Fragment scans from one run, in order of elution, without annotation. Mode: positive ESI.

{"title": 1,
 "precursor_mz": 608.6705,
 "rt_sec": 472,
 "peaks": [[282.2986, 0.9], [296.3183, 20.1], [297.3228, 3.5], [300.3114, 1.8], [324.3511, 0.9], [338.3699, 1.1], [352.3839, 15.4], [353.3866, 5.3], [356.3787, 2.4], [357.3799, 0.7], [438.1871, 0.7], [590.6606, 6.2], [591.6630, 3.2], [592.6661, 0.8], [605.4048, 0.6], [606.5989, 0.5], [606.6555, 6.6], [608.6703, 100.0]]}

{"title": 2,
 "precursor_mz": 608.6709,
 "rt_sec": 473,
 "peaks": [[85.0681, 0.5], [282.3015, 1.0], [296.3182, 18.3], [297.3212, 4.3], [298.3260, 0.6], [300.3135, 2.3], [324.3503, 1.0], [328.3480, 0.5], [338.3709, 0.6], [352.3838, 18.9], [353.3872, 5.0], [356.3785, 1.4], [357.3810, 0.8], [590.6596, 6.6], [591.6628, 3.5], [592.6599, 0.7], [606.6533, 7.4], [608.6703, 100.0]]}

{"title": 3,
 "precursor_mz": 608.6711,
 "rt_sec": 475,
 "peaks": [[282.3004, 0.6], [294.3015, 0.6], [296.3187, 19.4], [297.3226, 4.5], [298.3263, 0.7], [300.3131, 2.5], [301.3155, 0.6], [324.3524, 1.2], [338.3676, 1.1], [352.3847, 21.4], [353.3883, 6.2], [356.3783, 2.2], [437.1959, 0.7], [590.6604, 5.7], [591.6636, 3.1], [592.6628, 1.2], [606.6575, 7.3], [608.6710, 100.0]]}

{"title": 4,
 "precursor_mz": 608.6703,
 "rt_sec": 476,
 "peaks": [[282.3032, 0.8], [296.3188, 25.4], [297.3221, 5.8], [298.3290, 0.7], [300.3130, 2.7], [301.3187, 0.6], [324.3502, 1.5], [338.3691, 0.9], [339.3701, 0.5], [352.3846, 21.5], [353.3875, 6.1], [354.3893, 0.6], [356.3784, 2.2], [357.3815, 0.8], [590.6602, 8.2], [591.6637, 3.2], [606.6562, 7.3], [608.6700, 100.0]]}

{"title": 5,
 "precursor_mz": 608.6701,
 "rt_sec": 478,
 "peaks": [[282.3054, 1.1], [296.3188, 23.2], [297.3209, 5.2], [300.3133, 3.1], [301.3155, 0.7], [324.3494, 1.2], [338.3712, 1.4], [352.3842, 22.4], [353.3871, 5.7], [354.3896, 1.2], [356.3794, 2.5], [357.3811, 0.8], [590.6594, 7.5], [591.6637, 3.6], [592.6611, 1.0], [606.6047, 0.5], [606.6552, 5.7], [608.6706, 100.0]]}

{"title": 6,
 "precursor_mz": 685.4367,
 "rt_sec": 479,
 "peaks": [[683.4111, 5.0], [685.4389, 100.0]]}

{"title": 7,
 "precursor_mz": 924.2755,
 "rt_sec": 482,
 "peaks": [[223.0458, 20.5], [281.0369, 9.2], [284.9961, 13.2], [297.0701, 10.8], [299.0478, 34.0], [341.0062, 9.2], [355.0602, 100.0], [356.0592, 32.5], [357.0596, 23.3], [359.0180, 33.3], [360.0189, 9.3], [371.0906, 50.4], [372.0936, 13.4], [373.0877, 10.9], [429.0817, 45.8], [430.0847, 15.1], [431.0802, 10.5], [445.1127, 15.8]]}

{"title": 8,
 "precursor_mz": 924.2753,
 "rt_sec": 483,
 "peaks": [[223.0447, 20.9], [281.0366, 8.4], [284.9954, 14.7], [297.0707, 9.2], [299.0486, 28.0], [341.0074, 9.6], [355.0596, 100.0], [356.0611, 31.0], [357.0569, 18.9], [359.0184, 34.9], [360.0182, 10.9], [361.0160, 8.0], [371.0921, 43.1], [372.0927, 11.4], [429.0817, 36.2], [430.0866, 13.5], [431.0787, 8.3], [445.1137, 16.0]]}

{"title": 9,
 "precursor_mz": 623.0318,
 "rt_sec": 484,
 "peaks": [[269.9224, 4.2], [289.9301, 6.4], [331.9417, 9.3], [333.9410, 5.1], [351.9507, 8.3], [373.9554, 5.6], [393.9625, 17.9], [413.9701, 10.8], [415.9667, 12.3], [455.9825, 18.3], [457.9798, 6.3], [475.9902, 21.6], [477.9855, 37.0], [540.0042, 88.3], [541.0067, 11.4], [558.0159, 23.9], [620.7078, 44.4], [623.0322, 100.0]]}

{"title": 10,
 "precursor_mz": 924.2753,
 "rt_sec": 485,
 "peaks": [[223.0463, 19.2], [281.0360, 7.6], [284.9967, 16.5], [299.0490, 29.5], [300.0501, 9.4], [341.0083, 9.6], [355.0599, 100.0], [356.0614, 30.8], [357.0573, 20.9], [359.0190, 31.0], [360.0196, 10.2], [371.0918, 50.5], [372.0925, 13.0], [373.0860, 10.5], [429.0815, 35.7], [430.0831, 11.0], [431.0797, 8.2], [445.1147, 15.2]]}

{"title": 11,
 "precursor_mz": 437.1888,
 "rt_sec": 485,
 "peaks": [[114.0977, 7.0], [209.0580, 6.6], [251.1092, 5.9], [347.2464, 5.3], [435.2042, 6.9], [437.1874, 100.0]]}

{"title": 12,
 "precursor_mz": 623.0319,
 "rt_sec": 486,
 "peaks": [[125.9619, 4.6], [289.9297, 6.8], [291.9271, 5.4], [331.9437, 11.5], [351.9502, 7.7], [353.9447, 5.1], [393.9629, 19.1], [413.9698, 16.3], [415.9664, 11.3], [455.9821, 18.2], [457.9808, 7.0], [475.9894, 22.0], [477.9865, 32.0], [540.0047, 90.1], [541.0078, 9.7], [558.0156, 30.3], [620.7067, 43.4], [623.0317, 100.0]]}

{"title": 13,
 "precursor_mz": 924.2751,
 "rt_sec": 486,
 "peaks": [[223.0440, 12.4], [225.0297, 7.0], [281.0367, 9.0], [284.9953, 13.1], [297.0682, 8.5], [299.0488, 33.6], [355.0603, 100.0], [356.0610, 30.2], [357.0569, 17.7], [359.0192, 35.7], [360.0221, 8.8], [361.0197, 9.3], [371.0934, 42.9], [372.0941, 11.7], [373.0868, 10.9], [429.0831, 35.4], [430.0856, 12.2], [445.1142, 15.1]]}

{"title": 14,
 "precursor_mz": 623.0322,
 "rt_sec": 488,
 "peaks": [[125.9631, 4.2], [287.9325, 4.3], [289.9297, 7.4], [331.9425, 10.9], [351.9527, 6.2], [353.9462, 5.3], [393.9636, 24.3], [413.9701, 13.5], [415.9681, 10.7], [455.9837, 15.6], [457.9760, 5.2], [475.9901, 19.2], [477.9839, 34.5], [540.0034, 86.0], [541.0036, 7.4], [558.0156, 23.9], [620.7071, 38.7], [623.0320, 100.0]]}

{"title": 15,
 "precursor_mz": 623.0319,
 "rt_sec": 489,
 "peaks": [[289.9282, 8.5], [290.9124, 4.6], [331.9417, 10.2], [351.9504, 8.0], [353.9451, 6.1], [393.9637, 21.1], [395.9597, 5.5], [413.9709, 14.0], [415.9641, 13.5], [455.9830, 20.0], [457.9765, 6.5], [475.9872, 23.3], [477.9837, 33.3], [540.0035, 90.5], [541.0086, 10.7], [558.0141, 31.1], [620.7076, 55.0], [623.0310, 100.0]]}

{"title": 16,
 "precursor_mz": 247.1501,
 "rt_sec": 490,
 "peaks": [[80.9117, 2.7], [83.0246, 4.9], [107.0265, 7.9], [124.0568, 100.0], [125.0582, 6.1], [148.0601, 37.4], [165.0880, 11.8], [189.0888, 4.0]]}

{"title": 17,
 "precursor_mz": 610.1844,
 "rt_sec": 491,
 "peaks": [[73.0089, 5.9], [149.0184, 8.6], [167.0310, 8.5], [221.0656, 10.5], [239.0777, 24.4], [281.0379, 7.3], [284.9965, 21.4], [285.9963, 5.7], [296.3183, 23.8], [299.0489, 20.3], [352.3850, 22.4], [353.3879, 6.2], [355.0603, 47.7], [356.0607, 17.4], [357.0584, 10.3], [418.9861, 6.7], [590.6604, 8.0], [608.6711, 100.0]]}

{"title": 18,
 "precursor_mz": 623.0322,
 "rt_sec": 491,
 "peaks": [[289.9290, 5.1], [331.9405, 8.1], [351.9497, 8.6], [353.9469, 4.0], [373.9558, 3.7], [393.9635, 22.2], [413.9711, 10.8], [415.9650, 14.1], [455.9813, 12.8], [457.9793, 4.9], [475.9895, 14.4], [477.9858, 28.6], [478.9872, 4.6], [540.0039, 84.3], [541.0077, 10.0], [558.0158, 24.8], [620.7068, 51.2], [623.0318, 100.0]]}

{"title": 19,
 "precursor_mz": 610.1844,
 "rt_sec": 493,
 "peaks": [[149.0187, 12.0], [167.0311, 12.7], [221.0657, 13.8], [239.0776, 26.6], [266.9837, 8.3], [281.0377, 8.8], [284.9962, 32.0], [285.9967, 6.8], [296.3183, 25.5], [299.0488, 29.2], [300.0496, 7.4], [352.3840, 19.9], [355.0605, 69.8], [356.0609, 25.8], [357.0596, 13.4], [418.9890, 9.6], [590.6599, 7.6], [608.6708, 100.0]]}

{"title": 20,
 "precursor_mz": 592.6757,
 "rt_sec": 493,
 "peaks": [[196.9727, 1.8], [210.1299, 0.7], [239.0752, 0.9], [340.3839, 1.1], [589.4293, 1.8], [590.4706, 0.9], [590.5593, 0.7], [590.6681, 0.9], [592.6751, 100.0]]}

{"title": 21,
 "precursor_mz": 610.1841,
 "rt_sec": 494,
 "peaks": [[73.0085, 9.2], [149.0190, 17.3], [167.0314, 15.7], [221.0650, 16.9], [239.0774, 41.1], [266.9839, 13.8], [281.0376, 12.2], [284.9959, 36.4], [285.9966, 9.4], [296.3183, 22.2], [299.0487, 38.2], [300.0485, 9.9], [352.3851, 18.8], [355.0600, 100.0], [356.0614, 34.6], [357.0577, 16.6], [418.9893, 14.2], [608.6703, 96.5]]}

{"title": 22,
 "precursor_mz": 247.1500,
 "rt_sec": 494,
 "peaks": [[80.9104, 2.3], [83.0257, 2.8], [107.0280, 6.2], [124.0574, 100.0], [125.0624, 6.2], [148.0611, 29.7], [149.0625, 2.3], [165.0885, 11.1], [189.0854, 2.8]]}

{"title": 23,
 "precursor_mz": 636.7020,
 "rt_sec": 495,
 "peaks": [[226.9351, 1.1], [237.0885, 1.1], [296.3162, 2.6], [324.3498, 18.6], [325.3528, 2.8], [328.3455, 1.3], [329.3486, 1.4], [352.3845, 13.4], [353.3855, 4.0], [356.3788, 1.3], [470.2040, 1.2], [618.6931, 6.4], [619.6917, 2.8], [620.6930, 1.3], [633.1091, 1.2], [633.4668, 1.3], [634.6254, 1.2], [636.7036, 100.0]]}

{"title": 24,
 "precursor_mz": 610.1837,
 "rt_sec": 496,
 "peaks": [[73.0091, 11.5], [149.0186, 17.2], [167.0314, 17.9], [221.0658, 19.1], [239.0780, 42.4], [266.9836, 11.9], [281.0376, 13.0], [284.9962, 40.7], [285.9971, 11.4], [296.3182, 18.6], [299.0488, 42.3], [300.0491, 11.9], [352.3854, 16.8], [355.0599, 100.0], [356.0613, 35.2], [357.0587, 22.2], [418.9884, 14.6], [608.6702, 75.5]]}

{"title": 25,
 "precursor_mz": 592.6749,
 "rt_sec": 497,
 "peaks": [[137.0298, 1.4], [196.9736, 1.4], [282.3072, 0.7], [284.3223, 0.7], [590.4232, 0.8], [592.6753, 100.0]]}

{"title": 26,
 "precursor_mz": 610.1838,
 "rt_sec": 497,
 "peaks": [[73.0089, 11.4], [149.0178, 17.7], [167.0316, 19.0], [221.0659, 18.4], [239.0775, 44.5], [266.9837, 14.0], [281.0367, 13.4], [284.9956, 41.4], [285.9964, 10.5], [296.3189, 17.2], [299.0489, 45.6], [300.0502, 12.0], [352.3844, 18.2], [355.0599, 100.0], [356.0610, 30.4], [357.0583, 21.0], [418.9895, 15.9], [608.6696, 91.0]]}

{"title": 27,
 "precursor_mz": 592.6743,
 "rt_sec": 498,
 "peaks": [[196.9707, 1.4], [239.0785, 1.5], [312.3102, 1.3], [355.0619, 0.9], [592.6751, 100.0]]}

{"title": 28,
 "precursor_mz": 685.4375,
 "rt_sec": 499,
 "peaks": [[685.4377, 100.0]]}

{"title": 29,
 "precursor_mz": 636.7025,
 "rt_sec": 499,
 "peaks": [[184.8687, 0.9], [237.0930, 0.9], [296.3184, 1.4], [324.3506, 14.7], [325.3547, 2.9], [328.3421, 1.2], [352.3845, 13.9], [353.3864, 3.6], [354.3937, 1.2], [356.3810, 2.1], [357.3843, 1.4], [479.2670, 1.0], [618.6898, 4.7], [619.6935, 3.1], [634.1180, 1.6], [634.7172, 1.1], [635.1292, 1.3], [636.7029, 100.0]]}

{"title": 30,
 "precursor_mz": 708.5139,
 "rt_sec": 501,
 "peaks": [[80.9123, 4.4], [437.1864, 6.5], [439.1979, 14.6], [440.2054, 4.5], [495.2642, 88.7], [496.2685, 30.2], [497.2716, 5.2], [551.3274, 93.6], [552.3304, 40.4], [553.3360, 7.7], [607.3901, 100.0], [608.3981, 32.7], [609.3992, 11.6], [663.4542, 82.7], [664.4612, 28.1], [665.4591, 10.7], [687.4797, 4.0], [708.5162, 4.2]]}

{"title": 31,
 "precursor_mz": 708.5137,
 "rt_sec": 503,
 "peaks": [[158.9403, 2.6], [196.9749, 4.3], [439.2026, 13.4], [440.2017, 5.6], [495.2630, 81.8], [496.2661, 29.3], [497.2692, 3.7], [551.3262, 92.8], [552.3339, 26.5], [553.3297, 3.6], [607.3917, 100.0], [608.3956, 39.7], [609.3958, 7.4], [663.4529, 55.2], [664.4564, 29.7], [665.4597, 8.1], [705.5081, 2.7], [706.4927, 3.2]]}

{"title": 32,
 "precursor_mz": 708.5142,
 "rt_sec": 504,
 "peaks": [[158.9381, 3.9], [363.2037, 2.4], [383.1372, 4.7], [439.2019, 9.6], [440.1956, 5.7], [495.2632, 79.8], [496.2646, 24.5], [497.2719, 4.1], [551.3268, 100.0], [552.3295, 36.5], [553.3325, 8.4], [607.3914, 98.6], [608.3942, 43.4], [609.3943, 14.6], [663.4537, 63.6], [664.4565, 38.1], [665.4598, 7.5], [705.5048, 3.0]]}

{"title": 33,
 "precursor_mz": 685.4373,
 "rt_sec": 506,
 "peaks": [[685.4370, 100.0]]}

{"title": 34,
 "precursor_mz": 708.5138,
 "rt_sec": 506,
 "peaks": [[80.9110, 3.1], [439.2010, 19.3], [440.1999, 2.9], [495.2626, 85.9], [496.2657, 28.8], [497.2664, 5.9], [551.3267, 100.0], [552.3295, 48.4], [553.3370, 8.6], [607.3906, 92.7], [608.3950, 53.9], [609.3996, 10.6], [663.4551, 79.6], [664.4558, 33.6], [665.4603, 6.7]]}

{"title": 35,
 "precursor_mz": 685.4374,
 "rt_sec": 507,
 "peaks": [[685.4368, 100.0]]}

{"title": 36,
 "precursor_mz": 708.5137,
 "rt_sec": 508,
 "peaks": [[383.1343, 3.6], [439.2000, 19.8], [440.2050, 4.0], [495.2644, 83.6], [496.2652, 22.6], [497.2719, 5.2], [551.3267, 100.0], [552.3309, 40.6], [553.3278, 6.3], [607.3915, 83.3], [608.3965, 29.7], [609.3954, 6.4], [610.3902, 2.4], [663.4549, 65.8], [664.4588, 34.3], [665.4635, 8.1]]}

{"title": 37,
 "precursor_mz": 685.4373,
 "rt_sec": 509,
 "peaks": [[685.4372, 100.0]]}

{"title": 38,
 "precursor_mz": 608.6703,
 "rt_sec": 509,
 "peaks": [[282.2996, 1.2], [284.9962, 1.0], [296.3185, 19.7], [297.3204, 4.5], [300.3154, 1.0], [301.3151, 0.8], [324.3548, 0.7], [338.3690, 1.0], [352.3845, 16.4], [353.3880, 4.2], [355.0605, 2.2], [356.3805, 2.4], [437.1841, 1.0], [590.6589, 7.0], [591.6645, 2.8], [592.6652, 0.8], [606.6570, 4.6], [608.6701, 100.0]]}

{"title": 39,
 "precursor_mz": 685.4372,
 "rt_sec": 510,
 "peaks": [[685.4374, 100.0]]}

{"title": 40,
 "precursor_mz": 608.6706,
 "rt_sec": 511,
 "peaks": [[282.3022, 0.7], [284.9969, 0.9], [296.3191, 18.5], [297.3224, 4.8], [300.3132, 2.0], [324.3491, 0.9], [325.3540, 0.7], [338.3700, 1.8], [352.3845, 21.2], [353.3880, 4.8], [355.0556, 1.0], [356.3769, 1.8], [437.1848, 1.0], [590.6620, 6.0], [591.6659, 2.1], [592.6694, 1.0], [606.6544, 4.4], [608.6691, 100.0]]}

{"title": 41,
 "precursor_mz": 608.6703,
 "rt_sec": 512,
 "peaks": [[282.3008, 0.9], [296.3181, 20.8], [297.3217, 3.4], [300.3141, 2.1], [324.3508, 1.0], [338.3627, 0.6], [352.3844, 20.1], [353.3895, 5.4], [354.3930, 0.7], [355.0618, 2.2], [356.0574, 0.7], [356.3802, 2.1], [357.3830, 0.6], [590.6599, 6.3], [591.6653, 3.0], [592.6648, 0.7], [606.6542, 3.5], [608.6698, 100.0]]}

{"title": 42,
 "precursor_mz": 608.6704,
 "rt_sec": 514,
 "peaks": [[282.3005, 0.9], [284.9961, 0.8], [296.3176, 24.5], [297.3209, 4.6], [300.3142, 2.1], [324.3496, 0.9], [338.3672, 1.1], [352.3852, 23.5], [353.3878, 6.5], [354.3952, 0.8], [355.0591, 0.9], [356.3783, 2.2], [357.3850, 0.8], [590.6581, 6.2], [591.6575, 2.8], [592.6619, 0.9], [606.6535, 3.5], [608.6694, 100.0]]}

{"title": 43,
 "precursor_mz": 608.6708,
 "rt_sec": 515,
 "peaks": [[282.3011, 0.9], [296.3185, 27.2], [297.3212, 5.0], [298.3245, 1.0], [300.3129, 2.0], [324.3531, 1.0], [338.3701, 1.5], [339.3701, 0.6], [352.3846, 21.0], [353.3882, 5.0], [355.0606, 0.7], [356.3784, 2.8], [437.1862, 0.8], [590.6627, 7.3], [591.6669, 2.9], [592.6648, 1.2], [606.6552, 4.8], [608.6703, 100.0]]}

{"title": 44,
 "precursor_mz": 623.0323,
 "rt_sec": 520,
 "peaks": [[287.9352, 5.2], [289.9301, 6.1], [329.9499, 5.4], [331.9437, 10.9], [351.9484, 8.8], [393.9627, 26.1], [411.9751, 7.5], [413.9684, 13.6], [415.9652, 17.8], [455.9822, 15.8], [457.9800, 5.8], [475.9911, 19.0], [477.9843, 31.5], [540.0035, 98.4], [541.0107, 8.9], [558.0134, 28.5], [620.7067, 100.0], [623.0307, 99.0]]}

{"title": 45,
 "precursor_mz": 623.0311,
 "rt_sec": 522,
 "peaks": [[269.9198, 4.2], [289.9316, 6.3], [290.9185, 5.6], [292.9093, 4.1], [331.9431, 10.7], [351.9497, 8.3], [393.9622, 21.0], [395.9620, 4.8], [413.9699, 14.6], [415.9638, 11.8], [455.9828, 15.0], [475.9895, 18.1], [477.9850, 32.0], [540.0033, 84.5], [541.0044, 10.3], [558.0168, 30.0], [620.7070, 100.0], [623.0330, 89.9]]}

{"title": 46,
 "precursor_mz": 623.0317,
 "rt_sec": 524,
 "peaks": [[287.9304, 4.7], [289.9308, 6.1], [311.9352, 4.5], [331.9423, 10.6], [351.9519, 11.3], [353.9483, 5.5], [393.9618, 23.7], [413.9750, 11.8], [415.9653, 14.3], [455.9847, 14.9], [457.9768, 7.0], [475.9880, 14.7], [477.9858, 36.3], [540.0040, 82.1], [541.0117, 9.4], [558.0166, 28.1], [620.7070, 95.5], [623.0322, 100.0]]}

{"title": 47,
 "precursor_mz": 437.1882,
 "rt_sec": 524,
 "peaks": [[90.9413, 4.6], [100.0790, 15.0], [193.0622, 6.0], [196.9729, 7.1], [209.0596, 6.0], [291.1518, 4.6], [435.1940, 8.9], [437.1889, 100.0]]}

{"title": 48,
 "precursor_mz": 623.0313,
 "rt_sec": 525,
 "peaks": [[269.9227, 4.9], [289.9302, 6.9], [290.9120, 5.7], [331.9428, 11.8], [349.9539, 5.6], [351.9497, 8.1], [393.9651, 21.6], [413.9695, 12.1], [415.9639, 12.8], [455.9831, 16.4], [457.9816, 6.3], [475.9880, 17.6], [477.9865, 33.3], [540.0037, 77.1], [541.0056, 9.1], [558.0123, 26.4], [620.7061, 79.7], [623.0322, 100.0]]}

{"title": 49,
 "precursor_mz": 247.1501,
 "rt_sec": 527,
 "peaks": [[83.0245, 2.5], [107.0290, 14.3], [108.0308, 2.1], [124.0574, 100.0], [125.0595, 11.6], [148.0611, 29.2], [149.0632, 5.3], [165.0884, 9.7], [189.0916, 3.6]]}

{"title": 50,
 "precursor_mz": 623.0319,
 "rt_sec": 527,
 "peaks": [[289.9289, 6.8], [291.9264, 5.9], [329.9467, 4.6], [331.9424, 9.6], [351.9508, 7.9], [393.9644, 17.5], [413.9683, 10.4], [415.9679, 11.6], [455.9828, 12.8], [457.9814, 6.0], [475.9891, 15.1], [477.9859, 43.0], [478.9839, 6.0], [540.0032, 86.3], [541.0113, 8.0], [558.0145, 19.3], [620.7056, 100.0], [623.0316, 95.1]]}

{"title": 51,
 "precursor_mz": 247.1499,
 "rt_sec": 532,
 "peaks": [[83.0241, 3.1], [107.0288, 7.2], [124.0571, 100.0], [125.0595, 3.5], [148.0601, 17.7], [149.0598, 2.8], [165.0893, 11.1]]}

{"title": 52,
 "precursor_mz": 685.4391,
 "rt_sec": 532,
 "peaks": [[149.0188, 9.6], [167.0323, 13.0], [207.0169, 4.1], [221.0664, 9.9], [225.0240, 9.5], [239.0765, 17.2], [299.0474, 14.8], [300.0529, 4.1], [341.0088, 11.1], [355.0591, 17.1], [356.0582, 14.5], [359.0195, 39.1], [360.0192, 10.2], [361.0131, 10.4], [429.0831, 27.4], [430.0840, 5.1], [431.0805, 9.7], [685.4384, 100.0]]}

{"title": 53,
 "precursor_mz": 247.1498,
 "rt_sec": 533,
 "peaks": [[83.0247, 2.4], [107.0282, 10.7], [124.0573, 100.0], [125.0572, 3.0], [148.0598, 27.6], [165.0897, 7.5]]}

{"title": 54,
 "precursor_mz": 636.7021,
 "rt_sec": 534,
 "peaks": [[90.9420, 0.9], [158.9384, 2.1], [179.0510, 0.9], [196.9765, 1.1], [283.2480, 1.1], [296.3200, 1.0], [310.3374, 1.1], [324.3500, 16.7], [325.3601, 3.2], [328.3438, 1.2], [352.3822, 13.7], [353.3863, 3.8], [356.3776, 2.1], [437.1898, 1.1], [618.6954, 6.2], [619.6927, 2.0], [634.7233, 1.4], [636.7032, 100.0]]}

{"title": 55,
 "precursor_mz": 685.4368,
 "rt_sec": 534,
 "peaks": [[149.0181, 7.4], [167.0316, 12.2], [221.0667, 11.2], [225.0241, 16.1], [239.0784, 22.6], [284.9963, 9.4], [299.0511, 14.8], [341.0087, 14.0], [355.0616, 27.9], [356.0614, 6.9], [357.0585, 6.4], [359.0190, 49.2], [360.0163, 12.8], [361.0188, 9.4], [429.0813, 24.4], [430.0814, 9.2], [431.0789, 10.0], [685.4372, 100.0]]}

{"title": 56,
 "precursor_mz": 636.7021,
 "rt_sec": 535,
 "peaks": [[158.9404, 0.9], [277.1654, 1.0], [296.3169, 1.1], [310.3351, 1.3], [324.3520, 14.1], [325.3561, 3.9], [328.3499, 2.2], [338.3689, 1.6], [352.3849, 12.8], [353.3935, 5.3], [356.3794, 2.4], [380.4078, 1.2], [618.6913, 6.8], [619.7031, 2.8], [634.6121, 1.1], [634.7084, 1.4], [635.1533, 1.0], [636.7031, 100.0]]}

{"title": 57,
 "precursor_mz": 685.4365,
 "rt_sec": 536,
 "peaks": [[167.0298, 5.3], [207.0058, 2.8], [216.8996, 3.6], [225.0245, 9.1], [239.0781, 8.3], [240.0788, 6.4], [284.9963, 4.1], [299.0492, 9.5], [341.0092, 5.3], [355.0609, 9.3], [356.0635, 3.5], [359.0187, 22.7], [360.0155, 6.5], [361.0144, 3.4], [429.0823, 6.5], [430.0848, 3.3], [431.0813, 4.1], [685.4390, 100.0]]}

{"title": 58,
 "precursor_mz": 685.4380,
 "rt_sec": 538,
 "peaks": [[216.8982, 4.0], [685.4381, 100.0]]}

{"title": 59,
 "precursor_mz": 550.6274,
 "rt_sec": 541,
 "peaks": [[90.9431, 4.4], [165.0266, 3.7], [296.3141, 3.9], [323.1330, 6.4], [548.5126, 3.5], [550.6240, 100.0]]}

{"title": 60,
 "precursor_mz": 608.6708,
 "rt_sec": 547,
 "peaks": [[184.8647, 0.5], [196.9728, 0.7], [282.3015, 1.2], [296.3183, 20.2], [297.3218, 5.0], [300.3126, 2.6], [324.3521, 0.8], [338.3643, 1.2], [352.3847, 16.8], [353.3865, 4.4], [355.0620, 1.0], [356.3802, 2.2], [590.6585, 6.9], [591.6644, 2.9], [592.6736, 0.5], [606.6569, 4.2], [608.6700, 100.0]]}

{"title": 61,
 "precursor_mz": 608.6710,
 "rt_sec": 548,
 "peaks": [[282.3018, 1.1], [296.3185, 20.3], [297.3225, 4.3], [300.3134, 2.4], [301.3175, 0.7], [338.3688, 1.9], [352.3846, 20.5], [353.3865, 4.7], [354.3907, 1.0], [356.3800, 1.7], [357.3763, 0.8], [437.1927, 0.7], [590.6603, 7.5], [591.6653, 2.9], [592.6675, 0.7], [606.6551, 3.2], [606.6921, 1.6], [608.6703, 100.0]]}

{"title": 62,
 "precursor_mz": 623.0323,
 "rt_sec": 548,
 "peaks": [[289.9284, 5.0], [290.9130, 4.4], [331.9439, 10.6], [351.9514, 6.1], [353.9460, 4.5], [393.9627, 20.5], [395.9577, 4.0], [413.9689, 9.1], [415.9655, 12.8], [455.9830, 20.1], [457.9786, 5.4], [475.9890, 20.2], [477.9852, 35.8], [540.0044, 77.5], [541.0065, 10.4], [558.0147, 26.6], [620.7076, 29.3], [623.0317, 100.0]]}

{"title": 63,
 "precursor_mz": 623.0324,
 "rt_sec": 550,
 "peaks": [[269.9237, 5.0], [287.9344, 5.1], [289.9300, 5.0], [291.9236, 4.3], [331.9420, 9.3], [351.9486, 6.6], [393.9643, 21.0], [413.9700, 13.0], [415.9664, 13.0], [455.9833, 16.3], [457.9780, 4.8], [475.9881, 20.6], [477.9857, 34.2], [540.0039, 90.8], [541.0073, 8.9], [558.0143, 29.2], [620.7054, 26.0], [623.0315, 100.0]]}

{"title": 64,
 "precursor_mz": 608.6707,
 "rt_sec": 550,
 "peaks": [[184.8655, 0.7], [296.3187, 17.5], [297.3225, 4.3], [298.3263, 0.8], [300.3109, 2.0], [324.3545, 1.4], [338.3685, 1.1], [352.3857, 18.9], [353.3877, 5.3], [355.0619, 0.8], [356.3779, 2.0], [357.3840, 0.9], [437.1879, 0.7], [590.6577, 5.6], [591.6639, 2.8], [605.5118, 0.7], [606.6534, 4.2], [608.6700, 100.0]]}

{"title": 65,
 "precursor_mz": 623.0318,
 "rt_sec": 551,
 "peaks": [[269.9246, 4.2], [289.9298, 6.4], [290.9139, 4.3], [291.9273, 4.4], [331.9434, 12.0], [351.9496, 7.8], [393.9627, 20.6], [413.9700, 12.8], [415.9657, 13.1], [455.9831, 14.3], [457.9791, 5.7], [475.9911, 17.7], [477.9858, 34.5], [540.0043, 79.8], [541.0023, 9.6], [558.0151, 23.1], [620.7072, 16.8], [623.0321, 100.0]]}

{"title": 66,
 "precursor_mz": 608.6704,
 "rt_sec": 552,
 "peaks": [[107.9363, 1.1], [184.8662, 1.7], [216.9018, 1.1], [239.0756, 0.7], [282.3044, 0.6], [296.3175, 21.2], [297.3203, 5.3], [300.3128, 3.1], [352.3853, 18.9], [353.3902, 6.6], [354.3882, 1.1], [356.3764, 2.5], [357.3833, 0.8], [590.6613, 5.8], [591.6662, 2.3], [592.6649, 1.2], [606.6588, 4.6], [608.6707, 100.0]]}

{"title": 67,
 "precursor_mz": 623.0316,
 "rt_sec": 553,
 "peaks": [[125.9619, 4.6], [269.9225, 4.5], [289.9290, 6.3], [331.9421, 10.3], [351.9490, 8.9], [353.9433, 4.4], [393.9625, 18.0], [413.9699, 12.1], [415.9663, 11.9], [455.9819, 17.5], [457.9796, 5.3], [475.9885, 19.0], [477.9847, 32.5], [540.0043, 84.6], [541.0048, 8.8], [558.0146, 27.9], [620.7076, 11.3], [623.0323, 100.0]]}

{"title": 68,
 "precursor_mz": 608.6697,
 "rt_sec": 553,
 "peaks": [[184.8654, 1.3], [200.9317, 1.6], [242.8333, 0.8], [282.3021, 1.1], [296.3191, 21.0], [297.3249, 4.9], [300.3114, 3.4], [324.3494, 2.2], [339.3703, 1.1], [352.3845, 18.8], [353.3900, 3.9], [355.0545, 0.9], [356.3755, 2.1], [590.6579, 6.2], [591.6590, 2.6], [592.6696, 1.0], [606.6562, 3.4], [608.6697, 100.0]]}

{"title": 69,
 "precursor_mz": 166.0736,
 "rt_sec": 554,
 "peaks": [[83.0236, 6.4], [107.0290, 13.2], [121.0491, 5.8], [123.0624, 7.8], [124.0571, 100.0], [125.0607, 15.7], [148.0590, 5.1], [166.0725, 7.1]]}

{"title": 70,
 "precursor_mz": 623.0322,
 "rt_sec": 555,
 "peaks": [[289.9284, 4.6], [331.9412, 8.7], [351.9503, 7.6], [353.9427, 4.5], [393.9632, 17.9], [395.9591, 3.8], [413.9698, 8.6], [415.9654, 13.1], [455.9830, 16.1], [457.9794, 5.7], [475.9888, 17.3], [477.9847, 29.2], [540.0032, 83.6], [541.0073, 10.3], [558.0157, 26.2], [620.7075, 7.8], [623.0317, 100.0]]}

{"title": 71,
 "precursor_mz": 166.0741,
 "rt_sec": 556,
 "peaks": [[83.0242, 18.0], [107.0289, 10.2], [120.0492, 5.5], [123.0611, 5.9], [124.0569, 100.0], [125.0539, 5.9], [136.0591, 5.6], [148.0597, 14.6], [164.0913, 3.7], [166.0717, 6.9]]}

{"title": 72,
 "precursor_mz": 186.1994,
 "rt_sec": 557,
 "peaks": [[74.0584, 13.0], [142.1322, 6.8], [148.0583, 4.3], [184.0968, 4.0], [186.1988, 100.0]]}

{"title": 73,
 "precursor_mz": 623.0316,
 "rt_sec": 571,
 "peaks": [[289.9287, 5.1], [290.9130, 3.8], [331.9426, 11.0], [351.9504, 8.0], [353.9448, 4.1], [393.9629, 18.9], [395.9575, 4.3], [413.9699, 11.8], [415.9662, 12.6], [455.9829, 17.7], [457.9775, 4.7], [475.9892, 18.7], [477.9847, 33.6], [478.9851, 4.1], [540.0038, 79.9], [541.0063, 8.2], [558.0159, 26.4], [623.0318, 100.0]]}

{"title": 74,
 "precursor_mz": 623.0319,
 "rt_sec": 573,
 "peaks": [[289.9293, 4.9], [331.9439, 9.2], [351.9498, 6.8], [353.9470, 3.6], [393.9635, 17.3], [395.9583, 3.7], [413.9702, 9.1], [415.9655, 8.9], [455.9820, 14.8], [457.9782, 4.5], [475.9897, 18.1], [477.9847, 32.1], [540.0040, 79.9], [541.0062, 9.3], [558.0151, 25.2], [623.0317, 100.0]]}

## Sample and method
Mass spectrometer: impact HD
Material: EKODE standard
Run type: standard
Data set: Trachymyrmex septentrionalis fungus gardens - NJ2017-NC2019
